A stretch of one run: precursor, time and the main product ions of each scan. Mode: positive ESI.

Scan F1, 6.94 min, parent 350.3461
107.0700 45
113.1293 41
127.1476 54
133.0857 290
133.9376 45
134.0895 45
141.1677 41
151.0962 999
152.0997 212
153.1028 54
159.1139 51
183.2083 39
264.1226 41
331.3014 43
333.3046 206
334.3022 69
337.8413 43

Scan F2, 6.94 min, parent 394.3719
109.0454 40
133.0851 112
147.0482 40
151.0965 63
177.1111 244
178.1080 40
183.2117 40
195.1237 999
196.1255 175
215.1791 42
297.9776 40
301.2572 40
341.3072 46
353.2778 40
377.1169 42
377.3278 565
378.3245 118
379.3269 49

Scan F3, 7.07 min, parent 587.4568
117.0902 479
133.0863 791
155.0969 604
233.1213 541
243.1502 500
337.1020 458
393.7992 437
394.9149 437
409.2100 458
415.1758 458
483.2821 458
485.3254 437
565.7045 479
578.8550 520
578.9077 999
579.4143 479
579.9009 437
581.3915 978

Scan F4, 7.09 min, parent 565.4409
102.0686 461
133.0858 369
175.0979 369
177.1105 415
193.1593 384
286.2043 354
295.6858 400
309.1901 369
327.7657 338
457.2307 446
458.7819 507
459.8447 384
548.3874 369
556.9000 476
557.3993 999
557.8985 584
558.4104 738
559.8604 338

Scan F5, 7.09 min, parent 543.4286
133.0843 610
230.9558 260
233.0878 324
265.8020 311
267.2041 260
275.8857 311
343.2269 311
370.7297 272
385.7079 272
439.2622 260
489.4773 272
503.8236 272
518.9929 272
534.8828 999
535.3804 519
535.8973 532
536.3791 298
538.3747 298

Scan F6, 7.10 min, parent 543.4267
102.0666 116
109.1055 135
133.0882 191
177.1124 149
252.8017 125
286.2850 121
372.2279 121
372.7997 121
405.9104 112
437.2684 112
450.2851 121
498.5181 112
534.8833 999
535.3820 781
535.8865 144
537.3594 186
537.8699 307
541.3940 112

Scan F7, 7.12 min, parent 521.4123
133.0863 171
141.1653 166
177.1094 134
210.1287 134
221.1389 111
229.1587 106
257.2500 102
265.1672 129
308.2296 139
327.7688 125
363.2763 106
467.0826 106
476.1841 111
512.8730 999
513.3688 629
513.8746 314
515.3452 180
515.8463 176

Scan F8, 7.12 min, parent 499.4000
107.0490 115
177.0922 115
177.1124 209
255.1593 115
295.6962 121
296.1887 126
333.1799 187
349.7663 214
372.2857 132
476.3013 126
490.8596 999
491.3590 554
491.8644 296
492.1159 121
492.2923 143
492.8571 187
493.3370 631
493.8407 379

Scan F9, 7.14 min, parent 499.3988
133.0870 231
177.0897 104
177.1108 89
190.1292 74
287.1774 83
384.2292 74
392.7495 77
419.1676 71
456.9250 77
482.3439 77
487.9131 89
490.8610 999
491.3600 636
491.8570 163
493.3348 433
493.3871 74
493.8393 141
494.3454 129

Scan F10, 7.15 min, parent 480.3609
177.1131 266
252.1576 142
333.1896 189
352.2546 154
371.2258 272
396.2713 154
396.7899 148
468.8453 964
469.3463 709
469.8482 609
470.3546 160
471.3201 999
471.8217 638
472.3250 420
477.3589 455
477.8580 443
477.9126 148
478.3622 231

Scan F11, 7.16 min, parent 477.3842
117.0923 72
133.0851 99
285.2735 91
296.2126 69
333.1823 74
362.2253 110
362.7307 72
370.7346 113
371.7833 80
373.2151 116
460.3291 212
468.8437 999
469.3464 413
469.8435 184
470.3431 110
471.3227 297
471.8209 253
475.1759 74

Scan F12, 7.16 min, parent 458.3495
188.0976 180
210.1113 121
221.1400 121
276.1534 125
348.7222 188
349.2195 146
351.6996 159
437.2396 117
446.8346 719
447.3299 301
447.8295 251
448.3215 213
449.3107 999
449.8095 723
450.3150 167
455.3472 289
455.8517 184
456.3560 130

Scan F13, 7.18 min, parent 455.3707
108.9830 72
133.0842 168
221.1458 102
276.1697 87
289.1659 72
322.6600 102
340.2089 126
348.7183 99
351.1984 312
362.7229 78
364.3605 75
446.8315 999
447.3352 486
447.8427 87
448.3233 108
449.3076 417
449.8179 123
450.3108 102

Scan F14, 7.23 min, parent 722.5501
133.0852 713
155.0943 749
237.1423 892
432.8438 749
599.8832 856
640.4421 892
657.4286 713
662.2548 713
688.4070 678
702.5580 999
703.7917 678
718.5533 464
719.3891 749
719.5643 713
720.1686 464

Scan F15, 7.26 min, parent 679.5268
117.0944 56
133.0920 45
154.0906 49
169.0747 67
175.1343 53
207.1419 49
243.1499 45
277.8308 47
329.2166 62
337.1059 174
365.1333 162
366.1429 78
370.1632 47
429.3638 47
471.1816 45
571.0410 45
600.1460 45
677.4771 999

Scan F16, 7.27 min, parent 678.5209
157.0947 169
169.0704 161
229.8089 215
271.8682 161
274.2096 177
317.2120 185
329.2173 177
330.3079 161
337.1045 431
337.2199 177
339.1630 161
339.1906 300
365.1362 999
366.1405 231
458.7962 177
674.5385 292
675.5391 323
676.8594 177

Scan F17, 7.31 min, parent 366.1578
115.9592 999
198.0644 654
223.1017 654
243.1006 654
265.1058 827
279.1217 689
294.9002 827
312.1550 724
319.2779 689
322.8247 792
325.3157 689
338.3897 654

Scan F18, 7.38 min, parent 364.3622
133.0807 344
151.0965 999
164.0800 362
169.2000 431
243.0955 276
244.1015 310
285.2892 534
321.1052 431
324.9070 327
325.1974 379
339.2131 379
347.3204 379
347.3537 327
349.2646 327

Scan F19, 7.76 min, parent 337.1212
165.9265 851
170.0935 999
183.9842 962
269.9676 703

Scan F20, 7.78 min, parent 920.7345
229.9229 180
250.9128 223
266.9368 180
299.9271 230
319.9337 194
321.9306 518
341.9371 180
411.9516 230
433.9484 201
525.9592 194
543.9692 259
565.9653 417
657.9583 295
658.9807 230
677.9775 633
789.9879 999
790.9803 180
918.4830 237

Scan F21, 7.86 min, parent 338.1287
166.1235 999

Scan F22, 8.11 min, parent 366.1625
123.0480 780
138.9864 593
243.0976 999
364.0382 905

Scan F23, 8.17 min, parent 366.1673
105.0324 557
133.0508 365
141.1204 999
243.1005 288
331.3315 384

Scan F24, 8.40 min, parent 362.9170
105.0353 545
107.9663 575
123.9361 318
139.1105 288
163.0747 999
164.0775 394
217.0786 318
248.1386 303
297.2363 363
343.1456 333
361.1909 303

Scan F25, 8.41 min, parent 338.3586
95.0839 479
97.1030 500
100.0739 416
107.9622 437
111.1146 395
136.1207 479
163.1441 395
185.1643 437
241.2349 458
296.2914 437
303.3078 354
321.3181 999
322.3106 333
323.3249 437
336.2644 395

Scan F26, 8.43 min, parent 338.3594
141.1187 916
283.1654 916
303.3036 874
321.3104 999
322.3185 916
336.2263 832

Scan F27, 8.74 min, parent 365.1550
129.9889 799
132.0415 840
141.1164 999
167.0423 799
195.1235 759
243.1010 759
280.9650 759
330.1568 759

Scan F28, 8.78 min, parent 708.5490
280.1823 109
327.0800 254
365.1352 353
366.1389 148
383.1404 410
384.1437 205
439.0835 95
439.2018 798
440.2066 162
486.8729 85
495.2654 526
496.2716 194
497.2749 95
607.3930 254
663.4544 999
664.4575 417
665.4633 194
666.4710 88

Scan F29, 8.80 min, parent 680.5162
307.1055 122
327.0771 383
328.0779 183
337.1047 230
365.1376 186
383.1438 383
384.1426 169
439.2015 708
440.2081 108
495.2628 240
496.2678 95
567.3897 75
592.8007 75
607.3877 112
663.4522 999
664.4586 508
665.4485 156
666.4733 98

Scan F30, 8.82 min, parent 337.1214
131.9936 915
150.0652 874
165.9291 791
200.8609 832
217.0820 791
235.2452 999

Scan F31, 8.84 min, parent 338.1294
129.9867 526
184.8915 500
336.2466 999

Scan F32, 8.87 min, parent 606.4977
115.1130 312
116.0835 362
117.0889 437
173.1514 649
175.1308 287
231.1903 325
233.1797 275
244.1837 300
287.9597 262
298.7401 424
327.7552 325
365.1343 287
385.7708 300
488.2119 287
597.9525 986
598.4548 999
598.9518 449
600.9330 412

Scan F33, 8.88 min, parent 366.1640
145.9557 884
252.7641 730
267.1589 730
282.9480 999

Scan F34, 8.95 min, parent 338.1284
107.9691 999
109.0993 919
169.0474 919

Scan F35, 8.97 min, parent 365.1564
107.9691 999
133.9790 555
158.9640 999
197.9217 583
243.0988 721

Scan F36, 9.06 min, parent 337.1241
183.1734 999
254.8739 908
335.2040 772

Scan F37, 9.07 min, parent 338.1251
107.9686 825
182.1524 869
184.8874 695
207.1338 999

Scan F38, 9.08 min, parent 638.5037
115.1142 92
117.0916 88
137.1038 84
173.1505 228
231.1994 136
298.7286 95
310.3067 84
371.2395 107
456.3305 88
487.3294 92
626.9728 367
627.9700 151
629.4490 136
629.9606 151
635.4854 962
635.9869 999
636.4924 481
636.9802 118

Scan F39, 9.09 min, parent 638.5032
107.9663 143
115.1109 164
173.1534 171
269.7172 139
270.2318 93
328.2625 125
356.7725 150
427.2983 136
485.3440 107
626.9767 143
627.4748 275
627.9718 100
628.4887 125
635.4893 999
635.9048 96
635.9904 881
636.4927 888
636.9955 139

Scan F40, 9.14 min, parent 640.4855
107.9669 78
115.1128 188
173.1574 94
214.1626 82
337.0989 90
370.7953 106
546.3578 82
555.7151 90
580.9333 90
594.6948 102
629.4557 141
629.9634 145
636.9967 219
637.4511 153
637.4881 90
637.9726 999
638.4682 470
638.9709 435

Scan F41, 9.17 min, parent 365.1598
141.1079 807
151.0962 884
195.1207 999
226.9565 576
243.1018 769
244.1024 692

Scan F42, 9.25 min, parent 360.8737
85.8641 83
105.0331 307
107.9648 166
151.0970 91
158.9634 83
163.0754 999
164.0771 79
190.9112 112
192.9460 54
200.8610 95
226.9523 70
277.9343 58
343.1532 129
344.1617 79

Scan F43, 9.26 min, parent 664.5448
96.9208 227
117.0899 247
173.1526 721
189.1488 237
193.1495 257
227.1974 237
233.1697 463
307.7375 247
345.2409 247
388.2775 257
461.7993 247
556.7224 247
656.0012 999
656.4936 556
657.0038 371
659.3672 288
661.4528 257
662.2381 237

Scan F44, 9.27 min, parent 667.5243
115.1119 115
117.0921 160
118.0905 107
173.1520 173
231.1902 111
283.2688 99
327.7542 99
386.3094 99
423.8245 103
498.3451 99
655.9968 214
656.4943 230
659.4729 111
664.5105 999
664.8124 99
665.0096 946
665.5131 226
666.0137 333

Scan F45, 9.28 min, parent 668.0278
115.1109 55
117.0909 95
157.1214 63
173.1535 166
174.1441 53
175.1328 65
205.1099 55
231.1931 88
298.7366 53
327.7588 61
655.9918 109
657.0065 72
658.9784 55
664.5093 511
665.0109 999
665.5150 292
666.0136 130
666.5251 67

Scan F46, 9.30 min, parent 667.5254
115.1115 141
173.1516 133
227.2018 66
228.2004 53
233.1702 46
269.7191 48
330.2397 51
356.7840 47
369.2534 41
656.0012 72
656.5062 107
657.0095 51
658.4714 72
663.9910 46
664.5093 999
665.0101 719
665.5146 330
666.0109 141

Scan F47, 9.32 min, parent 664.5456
99.0819 211
117.0914 341
173.1300 219
173.1532 902
189.1352 211
227.1971 731
231.1976 341
233.1701 309
298.7407 439
385.8289 219
388.2814 236
441.7074 211
445.6691 276
514.3157 236
655.9986 999
656.5003 918
656.9941 349
658.4854 398

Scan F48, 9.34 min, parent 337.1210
107.0695 833
317.2263 999

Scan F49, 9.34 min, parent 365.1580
129.9887 832
158.9608 791
213.0059 957
308.9769 999
319.2834 999

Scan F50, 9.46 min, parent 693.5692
115.1087 379
117.0915 741
121.0647 362
173.1525 861
231.1908 448
232.2026 396
233.1730 362
243.1782 448
249.2332 362
256.2371 396
298.2832 431
301.2262 396
685.0256 999
685.5147 534
686.0225 448
687.2554 362
687.9853 379
690.8669 362

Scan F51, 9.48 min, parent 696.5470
115.1114 102
115.1322 50
117.0898 54
173.1548 205
175.1324 67
612.7641 56
685.0176 130
685.5188 109
686.0232 65
686.5159 59
688.0001 61
693.5314 999
693.6761 52
693.7265 69
694.0338 876
694.4576 69
694.5339 558
695.0333 343

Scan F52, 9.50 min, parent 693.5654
115.1130 333
117.0908 308
173.1538 425
175.1293 241
176.1649 233
215.1617 200
231.1967 466
233.1700 250
298.2729 291
298.7367 250
360.8478 200
369.2630 200
405.3144 258
563.3772 375
679.4960 216
685.0146 999
685.5190 524
686.5193 291

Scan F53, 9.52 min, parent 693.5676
115.1117 559
117.0925 550
173.1545 957
174.1555 271
175.1316 313
231.1924 305
232.1973 254
233.1721 389
269.7214 398
289.2358 296
294.2790 288
429.2831 279
431.7938 254
685.0172 999
685.5187 432
686.0157 262
686.5304 356
688.9131 288

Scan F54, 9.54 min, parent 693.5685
117.0908 790
173.1541 999
175.1332 352
191.8961 219
226.9431 257
231.1908 295
255.1436 238
271.2168 247
502.6915 257
685.0162 542
685.5180 695
686.1876 247
686.5240 438
687.4926 295
687.9996 371
688.7210 257
690.0835 257
691.4432 295

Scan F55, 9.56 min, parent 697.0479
115.1109 88
117.0889 124
173.1527 155
175.1366 143
177.1534 73
233.1746 115
269.7168 76
271.1156 73
272.1904 79
313.1935 91
543.3956 76
685.0170 185
685.5191 115
686.0160 124
693.5288 975
694.0319 999
694.5344 467
695.0294 176

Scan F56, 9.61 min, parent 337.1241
107.9646 999
158.9604 372
179.1065 558

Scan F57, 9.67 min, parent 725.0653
107.9668 84
117.0930 108
177.0948 77
282.2727 70
298.7433 70
422.3647 70
512.0055 70
555.7005 80
714.0385 154
715.0500 77
716.3957 77
717.8332 80
721.4860 80
722.3250 108
722.5539 999
723.0549 433
723.1912 77
723.5519 175

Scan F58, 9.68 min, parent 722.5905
115.1087 564
117.0916 403
173.1530 999
175.1332 451
231.0618 370
231.1918 354
233.1721 596
270.2321 354
291.2279 370
337.1083 580
521.4058 419
706.4962 370
714.0414 886
715.0516 500
715.7523 435
719.5872 386
719.8538 386
720.4941 419

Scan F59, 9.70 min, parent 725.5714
115.1103 112
117.0912 320
141.1111 82
173.1535 293
174.1591 129
226.9520 115
231.1964 139
311.2155 115
555.4196 86
714.0416 241
714.5372 119
717.0191 125
721.6862 92
722.0158 82
722.5516 999
723.0515 917
723.5560 639
724.0588 257

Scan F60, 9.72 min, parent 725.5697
115.1098 158
117.0910 90
173.1554 349
231.1917 70
265.2712 66
329.2343 64
337.1042 64
365.1377 76
714.0378 115
714.5349 152
715.0478 84
716.5137 109
717.0318 117
722.3259 80
722.5527 999
723.0544 900
723.5555 731
724.0547 351

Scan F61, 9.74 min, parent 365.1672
107.9662 577
243.0953 999
285.2704 488
294.9346 466

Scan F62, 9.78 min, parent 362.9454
107.9732 170
158.9635 198
163.0748 999
164.0802 302
178.1893 236
192.9428 236
226.9492 763
241.2166 179
343.1647 179
344.1615 141
360.1816 132

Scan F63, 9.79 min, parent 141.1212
98.0693 172
112.0859 999
113.0940 219

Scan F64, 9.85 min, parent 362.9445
105.0324 254
106.0404 182
107.9657 174
129.9843 159
158.9642 738
163.0740 999
164.0776 301
165.0767 143
199.1345 159
226.9518 928
227.9562 151
294.9273 166
319.2799 159

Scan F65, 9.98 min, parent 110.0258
90.0068 845
91.0061 218
98.0142 320
99.0137 999
99.0483 256
100.0142 269
100.9569 243
101.0078 307
105.9575 307
106.0209 320

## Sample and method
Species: Homo sapiens
MS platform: maXis
Material: skin swab
Title: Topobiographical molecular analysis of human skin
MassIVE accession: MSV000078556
